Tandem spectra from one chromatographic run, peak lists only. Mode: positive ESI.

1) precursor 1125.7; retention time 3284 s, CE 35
+++ [>30%]: 1067.6	1066.6
++ [5-30%]: 1107.7	1106.7	995.6
+ [<5%]: 1097.6	1096.7	1039.7	1038.7	996.6	864.6

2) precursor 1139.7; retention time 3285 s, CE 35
+++ [>30%]: 1121.6	1081.6
+ [<5%]: 1111.6	1053.6	1010.7

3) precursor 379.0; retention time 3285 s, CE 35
+++ [>30%]: 311.0	310.0

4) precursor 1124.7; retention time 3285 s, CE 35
+++ [>30%]: 1066.6	1065.6
++ [5-30%]: 1106.7	1105.7	995.6	994.6
+ [<5%]: 1096.8	1095.7	1067.6	1038.6	1037.6

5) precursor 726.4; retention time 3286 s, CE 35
+++ [>30%]: 708.4	707.3	613.5	609.3	608.6	596.3
++ [5-30%]: 698.1	695.3	639.1	633.0	614.7	611.2	597.6	595.1	563.5	547.3	545.1	485.3	476.2	473.6	464.5	458.4	423.2	397.2	384.3	358.4	265.4	217.1

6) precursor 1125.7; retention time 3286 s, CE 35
+++ [>30%]: 1067.6	1066.6
++ [5-30%]: 1107.6	1106.6	996.7	995.6
+ [<5%]: 1097.8	1096.6	1039.6

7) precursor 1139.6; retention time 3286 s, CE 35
+++ [>30%]: 1121.6	1081.6
++ [5-30%]: 1081.0
+ [<5%]: 1111.7	1082.6	1053.7	1010.7

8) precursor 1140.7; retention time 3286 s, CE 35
+++ [>30%]: 1122.6	1082.6	1081.6
++ [5-30%]: 1121.6
+ [<5%]: 1112.6	1054.7	1011.6	1010.5

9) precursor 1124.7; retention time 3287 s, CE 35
+++ [>30%]: 1066.7	1065.7
++ [5-30%]: 1106.7	1105.6	995.6	994.6
+ [<5%]: 1096.8	1095.6	1067.7	1038.6	1037.7	864.5

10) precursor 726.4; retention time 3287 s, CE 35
+++ [>30%]: 708.5	707.5	613.3	609.3	596.5
++ [5-30%]: 695.2	659.4	647.6	614.3	608.4	600.9	582.8	560.4	558.9	337.6
+ [<5%]: 693.7	639.9	630.5	599.1	591.1	588.8	527.4	424.0	404.2	377.7	369.1	310.7	303.5

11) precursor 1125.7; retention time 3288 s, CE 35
+++ [>30%]: 1067.6	1066.6
++ [5-30%]: 1107.6	1106.7	995.7
+ [<5%]: 1097.7	1096.6	1039.6	1038.6	996.6

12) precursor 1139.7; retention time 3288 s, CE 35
+++ [>30%]: 1121.6	1081.6
+ [<5%]: 1111.6	1082.7	1053.7	1010.6

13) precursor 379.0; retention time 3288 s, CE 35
+++ [>30%]: 311.0	310.0

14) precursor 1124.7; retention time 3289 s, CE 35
+++ [>30%]: 1066.6	1065.7
++ [5-30%]: 1106.7	1105.7	995.6	994.6
+ [<5%]: 1096.7	1095.7	1038.6	1037.7	898.5	864.6	863.5

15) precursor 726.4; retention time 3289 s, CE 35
+++ [>30%]: 708.4	707.2	609.3	596.4
++ [5-30%]: 680.3	660.9	642.3	632.8	627.8	627.2	614.5	613.4	609.9	595.8	564.4	543.2	524.4	517.5	512.7	483.5	429.6	419.4	408.0	387.2	283.1	277.4	249.1	234.0

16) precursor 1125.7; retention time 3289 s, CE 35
+++ [>30%]: 1067.7	1066.8
++ [5-30%]: 1107.7	1106.6	1066.0	996.7
+ [<5%]: 1097.7	1039.8	995.5	900.7

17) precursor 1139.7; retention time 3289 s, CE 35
+++ [>30%]: 1121.6	1081.5
+ [<5%]: 1111.7	1053.5	1010.7

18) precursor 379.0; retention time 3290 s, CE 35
+++ [>30%]: 310.9
++ [5-30%]: 309.9

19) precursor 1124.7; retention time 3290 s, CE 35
+++ [>30%]: 1066.6	1065.6
++ [5-30%]: 1106.6	1105.8	1096.7	995.7
+ [<5%]: 1067.7	1038.7	994.5

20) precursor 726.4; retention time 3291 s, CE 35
+++ [>30%]: 708.3	707.5	613.5	609.1	596.3
++ [5-30%]: 726.6	636.6	628.6	614.3	612.7	611.5	599.4	597.2	595.3	593.3	589.6	566.3	563.3	561.0	485.4	483.7	415.1	413.5	344.2	301.1	275.2	256.2
+ [<5%]: 512.5

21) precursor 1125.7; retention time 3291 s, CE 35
+++ [>30%]: 1067.6	1066.6
++ [5-30%]: 1107.7	1106.7	996.6
+ [<5%]: 1097.8	1097.0	1039.7	1038.8	995.6	865.6

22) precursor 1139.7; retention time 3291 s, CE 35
+++ [>30%]: 1121.6	1081.6
+ [<5%]: 1111.6	1053.5	1010.5

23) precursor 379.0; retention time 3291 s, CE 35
+++ [>30%]: 311.0	310.1

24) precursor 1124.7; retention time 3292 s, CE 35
+++ [>30%]: 1066.6	1065.6
++ [5-30%]: 1106.6	1105.6	995.6	994.6
+ [<5%]: 1096.6	1095.7	1038.8	1037.6

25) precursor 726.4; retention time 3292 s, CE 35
+++ [>30%]: 708.2	707.4	613.4	609.4	596.2
++ [5-30%]: 680.7	677.4	631.6	627.5	623.5	608.2	601.3	597.7	575.4	563.7	545.5	485.6	470.8	447.3	445.4	443.1	439.3	425.5	411.6	405.4
+ [<5%]: 683.0	614.8	483.5

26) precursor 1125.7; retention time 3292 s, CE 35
+++ [>30%]: 1067.6	1066.8
++ [5-30%]: 1107.7	1106.6	1066.0	996.7	995.6
+ [<5%]: 1097.7	1096.7	1039.7	1038.7

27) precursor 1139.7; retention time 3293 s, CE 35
+++ [>30%]: 1121.6	1081.6
+ [<5%]: 1111.6	1082.6	1053.7	1010.7

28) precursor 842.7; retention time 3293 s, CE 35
+++ [>30%]: 680.6
++ [5-30%]: 824.4	679.9	662.5
+ [<5%]: 825.0	777.9	712.2	711.1	660.5	579.4

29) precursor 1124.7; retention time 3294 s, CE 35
+++ [>30%]: 1066.6	1065.6
++ [5-30%]: 1106.6	1105.6	995.7	994.7
+ [<5%]: 1096.7	1095.6	1038.7	1037.7	864.5	863.4

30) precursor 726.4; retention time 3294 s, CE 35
+++ [>30%]: 708.4	609.2	596.5
++ [5-30%]: 710.5	707.3	641.7	614.5	613.7	613.0	612.1	608.4	597.3	595.4	581.3	569.5	567.6	554.2	541.1	512.7	480.5	469.0	451.0	447.3	363.4	324.4	316.2	243.2	235.1

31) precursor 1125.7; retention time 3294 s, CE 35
+++ [>30%]: 1067.6	1066.6
++ [5-30%]: 1107.7	1106.5
+ [<5%]: 1097.7	1068.5	1039.5	996.7	995.7

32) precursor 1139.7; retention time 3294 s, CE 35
+++ [>30%]: 1121.6	1081.6
+ [<5%]: 1111.7	1082.5	1053.5	1010.5

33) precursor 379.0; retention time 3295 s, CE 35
+++ [>30%]: 311.0	310.0

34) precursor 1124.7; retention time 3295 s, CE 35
+++ [>30%]: 1066.6	1065.7
++ [5-30%]: 1106.6	1105.7	995.6	994.6
+ [<5%]: 1096.7	1095.7	1038.6	1037.6	864.6	863.6

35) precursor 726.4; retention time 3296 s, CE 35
+++ [>30%]: 707.8	613.4	609.4	596.3
++ [5-30%]: 719.4	708.5	697.4	682.4	667.5	640.5	632.5	614.7	608.2	578.4	548.8	530.3	525.5	469.3	448.1	429.7
+ [<5%]: 695.1	690.4	681.3	630.4	598.2	587.6	495.3	477.2

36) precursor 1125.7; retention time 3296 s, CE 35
+++ [>30%]: 1067.6	1066.6
++ [5-30%]: 1107.7	1106.6	996.6	995.6
+ [<5%]: 1097.8	1096.7	1039.6	1038.6

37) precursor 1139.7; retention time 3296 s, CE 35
+++ [>30%]: 1121.7	1081.6
+ [<5%]: 1082.7	1053.6	1010.7

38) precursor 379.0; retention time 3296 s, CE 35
+++ [>30%]: 310.9
++ [5-30%]: 309.9

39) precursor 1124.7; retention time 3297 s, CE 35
+++ [>30%]: 1066.6	1065.7
++ [5-30%]: 1106.7	1105.7	995.6	994.6
+ [<5%]: 1096.7	1095.6	1038.7	1037.6	898.7	863.6

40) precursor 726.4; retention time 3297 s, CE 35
+++ [>30%]: 708.3	707.4	614.6	613.3	609.4	596.5	485.5
++ [5-30%]: 689.2	667.6	628.4	627.5	608.3	597.5	545.4	527.5	514.4	513.5	483.3	471.6	457.6	283.0
+ [<5%]: 695.7	639.4	600.4	595.4	391.3	301.1	242.2

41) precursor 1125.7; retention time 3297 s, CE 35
+++ [>30%]: 1067.6	1066.6
++ [5-30%]: 1107.6	1106.6	996.7	995.6
+ [<5%]: 1097.7	1096.5	1039.6	1038.7

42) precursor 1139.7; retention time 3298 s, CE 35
+++ [>30%]: 1121.6	1081.6
+ [<5%]: 1121.0	1111.5	1082.5	1053.6	1010.5

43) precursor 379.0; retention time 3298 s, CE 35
+++ [>30%]: 310.9
++ [5-30%]: 310.0

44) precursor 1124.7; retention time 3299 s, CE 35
+++ [>30%]: 1066.6	1065.7
++ [5-30%]: 1106.7	1105.6	995.7	994.6
+ [<5%]: 1096.7	1095.6	1038.7	1037.7	898.5

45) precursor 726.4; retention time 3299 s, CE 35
+++ [>30%]: 708.3	707.5	613.5	596.4	595.6
++ [5-30%]: 695.1	680.3	655.2	641.5	627.5	614.7	614.1	612.5	609.1	597.3	564.7	562.7	554.3	494.5	485.5	484.4	483.6	463.1	442.5	369.0	366.4	329.6	292.6

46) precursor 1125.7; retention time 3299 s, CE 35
+++ [>30%]: 1107.7	1067.7	1066.8
++ [5-30%]: 1106.6	1065.8	996.7
+ [<5%]: 1097.8	1063.7	1039.7	1038.8	995.7

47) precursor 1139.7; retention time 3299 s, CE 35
+++ [>30%]: 1121.6	1081.5
+ [<5%]: 1111.7	1053.5	1010.6

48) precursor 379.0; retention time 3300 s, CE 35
+++ [>30%]: 310.9
++ [5-30%]: 310.0

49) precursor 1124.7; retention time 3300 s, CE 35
+++ [>30%]: 1066.6	1065.6
++ [5-30%]: 1106.6	1105.7	995.6	994.6
+ [<5%]: 1096.7	1095.6	1038.6	1037.6	898.5	863.5

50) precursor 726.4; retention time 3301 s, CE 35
+++ [>30%]: 708.5	707.6	613.5	609.4	596.4
++ [5-30%]: 709.5	690.5	681.0	647.8	627.6	626.3	614.6	612.4	608.3	575.2	545.4	521.1	516.2	515.4	514.4	513.6	504.5	500.9	493.2	484.4	413.3	399.5	368.3

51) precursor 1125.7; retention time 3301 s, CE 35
+++ [>30%]: 1067.6	1066.6
++ [5-30%]: 1107.7	1106.6	996.7	995.7
+ [<5%]: 1097.8	1096.6	1038.7	995.1

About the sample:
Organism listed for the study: Brassica oleracea var. capitata
Acquired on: LTQ-FT (Thermo Fisher Scientific)
Sample: tissue: leaf; cultivar: YR Seisyun; treatment: 6t compost
Project: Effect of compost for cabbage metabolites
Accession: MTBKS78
